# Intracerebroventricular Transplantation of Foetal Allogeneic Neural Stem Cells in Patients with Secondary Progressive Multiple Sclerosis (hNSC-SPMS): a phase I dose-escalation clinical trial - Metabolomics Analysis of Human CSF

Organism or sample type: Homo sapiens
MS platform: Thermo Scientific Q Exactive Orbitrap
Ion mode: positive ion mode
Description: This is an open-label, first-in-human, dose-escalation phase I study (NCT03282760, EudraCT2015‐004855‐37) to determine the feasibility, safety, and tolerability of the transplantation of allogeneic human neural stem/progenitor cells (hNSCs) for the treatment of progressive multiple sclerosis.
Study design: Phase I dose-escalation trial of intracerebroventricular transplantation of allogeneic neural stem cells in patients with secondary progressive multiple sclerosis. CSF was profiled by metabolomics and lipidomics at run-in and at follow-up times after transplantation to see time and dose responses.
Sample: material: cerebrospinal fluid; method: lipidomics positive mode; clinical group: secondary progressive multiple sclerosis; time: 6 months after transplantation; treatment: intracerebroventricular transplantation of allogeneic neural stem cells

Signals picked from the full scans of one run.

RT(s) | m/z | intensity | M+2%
109 | 148.065 | 8.4e4 | -
109 | 279.232 | 5.5e4 | -
109 | 154.097 | 4.1e4 | -
110 | 185.082 | 2.3e5 | -
110 | 248.987 | 1.7e5 | -
110 | 298.346 | 1.5e5 | -
110 | 375.077 | 1.2e5 | -
110 | 329.035 | 9.9e4 | -
110 | 336.326 | 9.0e4 | -
110 | 270.975 | 6.9e4 | -
111 | 536.165 | 2.2e5 | -
111 | 371.304 | 2.1e5 | -
111 | 522.355 | 1.3e5 | -
113 | 422.134 | 2.0e5 | -
113 | 265.019 | 1.8e5 | -
113 | 632.152 | 1.5e5 | -
113 | 303.253 | 1.2e5 | -
113 | 482.404 | 1.1e5 | -
113 | 526.431 | 7.8e4 | -
113 | 273.027 | 5.4e4 | -
114 | 133.013 | 2.6e5 | -
114 | 252.148 | 2.4e5 | -
114 | 153.003 | 1.9e5 | -
114 | 385.243 | 1.8e5 | -
114 | 266.087 | 1.7e5 | -
114 | 253.017 | 1.5e5 | -
114 | 290.058 | 1.3e5 | -
114 | 254.014 | 1.2e5 | -
114 | 194.047 | 1.2e5 | -
114 | 490.108 | 1.1e5 | -
114 | 247.012 | 1.1e5 | -
114 | 343.013 | 9.4e4 | -
114 | 344.088 | 8.6e4 | -
114 | 268.034 | 8.5e4 | -
114 | 339.093 | 7.7e4 | -
114 | 489.054 | 7.5e4 | -
114 | 345.101 | 7.3e4 | -
115 | 171.014 | 2.9e5 | -
115 | 213.061 | 2.9e5 | -
115 | 230.981 | 2.8e5 | -
115 | 238.078 | 2.7e5 | -
115 | 212.081 | 2.7e5 | -
115 | 308.026 | 2.3e5 | -
115 | 265.089 | 2.1e5 | -
115 | 287.096 | 2.1e5 | -
115 | 177.125 | 2.0e5 | -
115 | 288.079 | 1.9e5 | -
115 | 239.076 | 1.8e5 | -
115 | 212.085 | 1.7e5 | -
115 | 170.034 | 1.7e5 | -
115 | 192.980 | 1.7e5 | -
115 | 147.062 | 1.6e5 | -
115 | 194.030 | 1.5e5 | -
115 | 462.851 | 1.5e5 | -
115 | 134.639 | 1.3e5 | -
115 | 360.120 | 1.3e5 | -
115 | 522.204 | 1.3e5 | -
115 | 181.071 | 1.3e5 | -
115 | 193.050 | 1.2e5 | -
115 | 208.040 | 1.2e5 | -
115 | 267.998 | 1.1e5 | -
115 | 463.403 | 1.1e5 | -
115 | 327.057 | 1.1e5 | -
115 | 286.009 | 1.1e5 | -
115 | 163.060 | 1.0e5 | -
115 | 206.044 | 9.7e4 | -
115 | 178.475 | 9.7e4 | -
115 | 438.614 | 9.5e4 | -
115 | 271.066 | 9.3e4 | -
115 | 253.996 | 9.2e4 | -
115 | 523.205 | 9.0e4 | -
115 | 176.985 | 7.8e4 | -
115 | 221.085 | 7.0e4 | -
115 | 295.175 | 6.3e4 | -
115 | 358.050 | 6.0e4 | -
116 | 159.033 | 1.3e5 | -
116 | 171.031 | 1.1e5 | -
116 | 235.118 | 9.7e4 | -
116 | 357.300 | 9.0e4 | -
116 | 326.094 | 7.8e4 | -
117 | 709.147 | 2.4e5 | 51
117 | 745.218 | 2.2e5 | -
117 | 725.121 | 1.5e5 | -
117 | 352.320 | 1.3e5 | -
117 | 228.196 | 1.2e5 | -
117 | 567.102 | 1.0e5 | -
117 | 361.116 | 9.5e4 | -
119 | 547.118 | 2.8e5 | -
119 | 561.097 | 2.7e5 | -
119 | 605.179 | 2.5e5 | 43
119 | 361.025 | 2.3e5 | -
119 | 523.069 | 2.1e5 | -
119 | 382.044 | 2.0e5 | -
119 | 433.084 | 2.0e5 | -
119 | 357.049 | 1.9e5 | -
119 | 324.986 | 1.9e5 | -
119 | 491.125 | 1.3e5 | -
119 | 635.128 | 1.3e5 | -
119 | 415.341 | 1.2e5 | -
120 | 471.060 | 1.4e5 | -
120 | 616.121 | 9.7e4 | -
120 | 361.007 | 9.3e4 | -
120 | 285.298 | 7.7e4 | -
120 | 438.379 | 7.6e4 | -
121 | 531.274 | 1.8e5 | -
121 | 695.093 | 1.5e5 | -
121 | 419.262 | 6.2e4 | -
122 | 496.420 | 7.3e4 | -
122 | 185.086 | 5.6e4 | -
124 | 655.133 | 2.4e5 | -
124 | 310.310 | 1.2e5 | -
124 | 195.123 | 8.3e4 | -
124 | 341.305 | 7.7e4 | -
124 | 370.355 | 7.4e4 | -
125 | 563.090 | 1.9e5 | -
125 | 264.171 | 4.8e4 | -
126 | 149.023 | 2.2e5 | -
126 | 387.310 | 2.1e5 | -
126 | 542.102 | 8.0e4 | -
126 | 155.154 | 6.7e4 | -
126 | 198.204 | 4.4e4 | -
127 | 659.287 | 1.1e5 | -
127 | 354.335 | 1.0e5 | -
127 | 336.326 | 8.9e4 | -
127 | 158.012 | 4.0e4 | -
127 | 274.273 | 3.7e4 | -
128 | 778.210 | 1.9e5 | -
128 | 724.408 | 1.8e5 | -
128 | 612.216 | 1.4e5 | -
128 | 819.235 | 1.3e5 | -
128 | 250.967 | 6.5e4 | -
130 | 249.058 | 2.8e5 | -
130 | 553.814 | 2.3e5 | -
130 | 619.140 | 1.7e5 | -
130 | 478.388 | 1.3e5 | -
130 | 583.111 | 1.3e5 | -
130 | 269.977 | 1.1e5 | -
130 | 653.092 | 1.1e5 | -
130 | 354.285 | 1.1e5 | -
130 | 563.165 | 1.1e5 | -
130 | 301.065 | 9.8e4 | -
130 | 343.049 | 8.5e4 | -
130 | 821.237 | 7.7e4 | -
131 | 281.043 | 2.5e5 | -
131 | 371.848 | 1.5e5 | -
131 | 610.239 | 1.2e5 | -
131 | 325.022 | 8.6e4 | -
131 | 221.084 | 8.4e4 | -
131 | 266.988 | 8.2e4 | -
131 | 747.215 | 7.9e4 | -
131 | 641.119 | 6.9e4 | -
131 | 248.987 | 6.7e4 | -
131 | 286.009 | 5.3e4 | -
132 | 613.144 | 2.2e5 | -
132 | 429.252 | 1.4e5 | -
132 | 491.035 | 1.3e5 | -
132 | 435.257 | 1.0e5 | -
132 | 360.064 | 5.8e4 | -
132 | 210.084 | 4.7e4 | -
133 | 572.149 | 1.4e5 | -
133 | 371.305 | 1.3e5 | -
133 | 554.548 | 8.7e4 | -
135 | 644.188 | 1.2e5 | -
135 | 598.114 | 7.4e4 | -
135 | 269.211 | 4.6e4 | -
137 | 181.071 | 2.4e5 | -
137 | 238.078 | 2.3e5 | -
137 | 522.204 | 1.9e5 | -
137 | 239.076 | 1.7e5 | -
137 | 545.080 | 1.6e5 | -
137 | 163.060 | 1.5e5 | -
137 | 710.147 | 1.2e5 | -
137 | 360.324 | 1.2e5 | -
137 | 311.098 | 8.2e4 | -
137 | 489.055 | 8.0e4 | -
137 | 203.076 | 4.6e4 | -
138 | 689.163 | 1.8e5 | -
140 | 344.976 | 2.2e5 | -
140 | 462.147 | 1.8e5 | -
140 | 523.068 | 1.7e5 | -
140 | 507.157 | 1.6e5 | -
140 | 709.146 | 1.4e5 | -
140 | 627.161 | 1.4e5 | -
140 | 597.114 | 9.9e4 | -
140 | 616.121 | 9.0e4 | -
140 | 526.139 | 8.3e4 | -
140 | 449.080 | 6.3e4 | -
140 | 450.096 | 6.0e4 | -
140 | 358.049 | 4.8e4 | -
140 | 522.117 | 4.4e4 | -
141 | 401.075 | 2.8e5 | -
141 | 509.172 | 2.1e5 | -
141 | 382.044 | 2.0e5 | -
141 | 695.094 | 2.0e5 | -
141 | 475.185 | 1.9e5 | -
141 | 433.048 | 1.9e5 | -
141 | 947.234 | 1.8e5 | -
141 | 567.116 | 1.8e5 | -
141 | 948.234 | 1.7e5 | -
141 | 491.125 | 1.7e5 | -
141 | 683.235 | 1.6e5 | -
141 | 655.102 | 1.1e5 | -
141 | 419.085 | 1.0e5 | -
141 | 589.099 | 1.0e5 | -
141 | 361.007 | 8.5e4 | -
142 | 415.341 | 1.1e5 | -
142 | 324.976 | 4.4e4 | -
143 | 782.189 | 2.0e5 | -
143 | 628.630 | 1.6e5 | -
143 | 698.273 | 1.2e5 | -
143 | 485.151 | 9.4e4 | -
143 | 610.182 | 8.2e4 | -
143 | 684.257 | 7.3e4 | -
143 | 266.087 | 4.7e4 | -
143 | 420.331 | 4.6e4 | -
144 | 781.189 | 2.2e5 | -
144 | 167.055 | 1.9e5 | -
144 | 780.187 | 1.2e5 | -
144 | 284.047 | 3.7e4 | -
146 | 285.298 | 1.5e5 | -
147 | 381.297 | 1.9e5 | -
147 | 310.310 | 1.7e5 | -
147 | 821.234 | 1.0e5 | -
147 | 718.208 | 7.9e4 | -
147 | 341.305 | 7.5e4 | -
147 | 359.315 | 4.9e4 | -
147 | 241.216 | 4.3e4 | -
148 | 783.164 | 6.1e4 | -
148 | 655.168 | 5.8e4 | -
150 | 589.122 | 1.4e5 | -
150 | 597.223 | 1.0e5 | -
150 | 582.207 | 9.9e4 | -
150 | 598.221 | 7.0e4 | -
150 | 619.097 | 6.2e4 | -
150 | 412.094 | 4.0e4 | -
151 | 596.223 | 1.5e5 | -
151 | 507.157 | 1.5e5 | -
151 | 700.251 | 1.0e5 | -
151 | 581.103 | 9.8e4 | -
151 | 506.106 | 8.1e4 | -
151 | 336.326 | 6.1e4 | -
151 | 563.165 | 5.3e4 | -
152 | 475.003 | 2.9e5 | 27
152 | 850.251 | 2.1e5 | -
152 | 673.197 | 2.1e5 | -
152 | 891.277 | 1.7e5 | -
152 | 429.240 | 1.6e5 | -
152 | 651.102 | 1.5e5 | -
152 | 447.347 | 1.5e5 | -
152 | 491.035 | 1.5e5 | -
152 | 579.196 | 1.4e5 | -
152 | 507.066 | 1.3e5 | -
152 | 261.148 | 9.1e4 | -
152 | 803.542 | 6.0e4 | -
152 | 639.161 | 5.5e4 | -
152 | 190.050 | 4.9e4 | -
152 | 399.347 | 3.5e4 | -
152 | 210.106 | 3.4e4 | -
152 | 389.015 | 2.6e4 | -
153 | 730.245 | 2.9e5 | 45
153 | 772.290 | 9.8e4 | -
153 | 436.342 | 9.1e4 | -
153 | 651.145 | 8.2e4 | -
153 | 652.146 | 7.8e4 | -
153 | 840.156 | 6.8e4 | 89
153 | 492.405 | 6.2e4 | -
153 | 912.197 | 5.5e4 | -
153 | 454.293 | 5.3e4 | -
153 | 464.373 | 4.4e4 | -
153 | 228.160 | 3.6e4 | -
153 | 158.972 | 3.2e4 | -
155 | 694.136 | 1.1e5 | 52
155 | 695.095 | 1.0e5 | -
155 | 259.190 | 6.1e4 | -
156 | 595.157 | 9.2e4 | -
156 | 852.229 | 4.9e4 | -
156 | 438.379 | 2.8e4 | -
157 | 262.982 | 5.8e4 | -
157 | 508.190 | 5.4e4 | -
157 | 634.149 | 3.8e4 | -
158 | 247.004 | 8.9e4 | -
158 | 312.326 | 7.4e4 | -
158 | 672.218 | 4.9e4 | -
158 | 250.178 | 2.3e4 | -
158 | 656.226 | 2.2e4 | -
160 | 360.324 | 2.0e5 | -
160 | 632.192 | 1.3e5 | -
160 | 669.155 | 1.3e5 | 50
160 | 321.315 | 9.0e4 | -
160 | 647.165 | 7.9e4 | -
160 | 368.425 | 4.7e4 | -
161 | 329.007 | 4.4e4 | -
161 | 441.297 | 2.6e4 | -
161 | 302.058 | 2.6e4 | -
161 | 206.175 | 2.4e4 | -
162 | 781.189 | 1.8e5 | 49
162 | 419.315 | 1.4e5 | -
162 | 273.167 | 3.0e4 | -
162 | 477.369 | 2.5e4 | -
162 | 169.134 | 2.2e4 | -
162 | 208.133 | 1.7e4 | -
164 | 780.190 | 1.3e5 | -
164 | 821.216 | 4.1e4 | -
164 | 154.120 | 1.8e4 | -
165 | 614.164 | 4.2e4 | -
165 | 521.184 | 4.0e4 | -
166 | 366.373 | 1.1e5 | -
166 | 803.206 | 7.6e4 | 45
166 | 745.153 | 6.6e4 | 48
166 | 767.136 | 4.6e4 | -
166 | 433.332 | 3.8e4 | -
166 | 583.207 | 2.9e4 | -
166 | 598.200 | 2.5e4 | -
166 | 424.364 | 1.5e4 | -
167 | 186.149 | 1.5e4 | -
169 | 850.251 | 2.9e5 | 60
169 | 757.255 | 1.6e5 | 56
169 | 953.223 | 5.9e4 | -
169 | 247.167 | 3.5e4 | -
169 | 459.286 | 2.3e4 | -
169 | 153.102 | 1.8e4 | -
169 | 170.165 | 1.7e4 | -
169 | 452.395 | 1.6e4 | -
170 | 912.197 | 6.8e4 | 81
170 | 954.224 | 5.8e4 | 56
170 | 505.400 | 5.6e4 | -
170 | 173.129 | 5.0e4 | -
170 | 340.358 | 4.1e4 | -
171 | 447.347 | 1.8e5 | -
171 | 473.265 | 6.2e4 | -
171 | 469.329 | 3.6e4 | -
171 | 519.344 | 2.1e4 | -
171 | 512.416 | 1.7e4 | -
171 | 230.175 | 1.5e4 | -
173 | 425.363 | 2.4e4 | -
174 | 686.183 | 7.0e4 | -
174 | 596.137 | 5.4e4 | -
174 | 687.183 | 5.1e4 | -
174 | 685.185 | 5.0e4 | -
174 | 197.129 | 1.8e4 | -
175 | 721.507 | 2.1e5 | -
175 | 750.558 | 7.6e4 | -
175 | 966.297 | 4.0e4 | -
175 | 655.194 | 3.2e4 | -
175 | 563.075 | 2.5e4 | -
175 | 461.362 | 1.8e4 | -
175 | 157.097 | 1.7e4 | -
175 | 200.165 | 1.7e4 | -
177 | 723.513 | 2.4e4 | -
178 | 782.569 | 3.5e4 | -
178 | 227.106 | 2.5e4 | -
179 | 852.229 | 4.2e4 | -
179 | 394.346 | 3.9e4 | -
179 | 893.256 | 3.7e4 | -
179 | 758.570 | 3.7e4 | -
181 | 327.095 | 3.0e4 | -
181 | 325.023 | 3.0e4 | -
181 | 226.109 | 1.4e4 | -
182 | 263.134 | 7.5e4 | -
182 | 222.124 | 3.3e4 | -
182 | 206.028 | 2.7e4 | -
182 | 328.091 | 2.7e4 | -
183 | 199.999 | 1.5e5 | -
183 | 199.001 | 1.0e5 | -
183 | 760.585 | 1.0e5 | -
183 | 319.055 | 8.3e4 | -
183 | 241.036 | 6.7e4 | -
183 | 179.077 | 6.7e4 | -
183 | 185.086 | 5.2e4 | -
183 | 322.990 | 4.2e4 | -
183 | 195.054 | 3.6e4 | -
183 | 362.104 | 3.4e4 | -
183 | 198.989 | 3.0e4 | -
183 | 158.973 | 2.9e4 | -
183 | 282.014 | 2.5e4 | -
183 | 163.064 | 2.4e4 | -
183 | 404.993 | 1.6e4 | -
183 | 204.053 | 1.5e4 | -
183 | 156.102 | 1.5e4 | -
183 | 204.994 | 1.4e4 | -
184 | 241.086 | 1.2e5 | -
184 | 326.094 | 1.0e5 | -
184 | 303.078 | 9.5e4 | 32
184 | 158.013 | 8.8e4 | -
184 | 301.045 | 7.4e4 | -
184 | 367.070 | 6.7e4 | 27
184 | 158.049 | 5.5e4 | -
184 | 303.114 | 4.3e4 | -
184 | 284.047 | 3.3e4 | -
184 | 222.005 | 2.9e4 | -
184 | 258.998 | 2.9e4 | -
184 | 319.092 | 2.7e4 | -
184 | 285.066 | 2.7e4 | -
184 | 377.080 | 2.5e4 | -
184 | 240.987 | 2.4e4 | -
184 | 183.012 | 2.3e4 | -
184 | 183.048 | 1.8e4 | -
184 | 341.001 | 1.8e4 | -
184 | 570.458 | 1.6e4 | -
186 | 221.124 | 2.5e5 | -
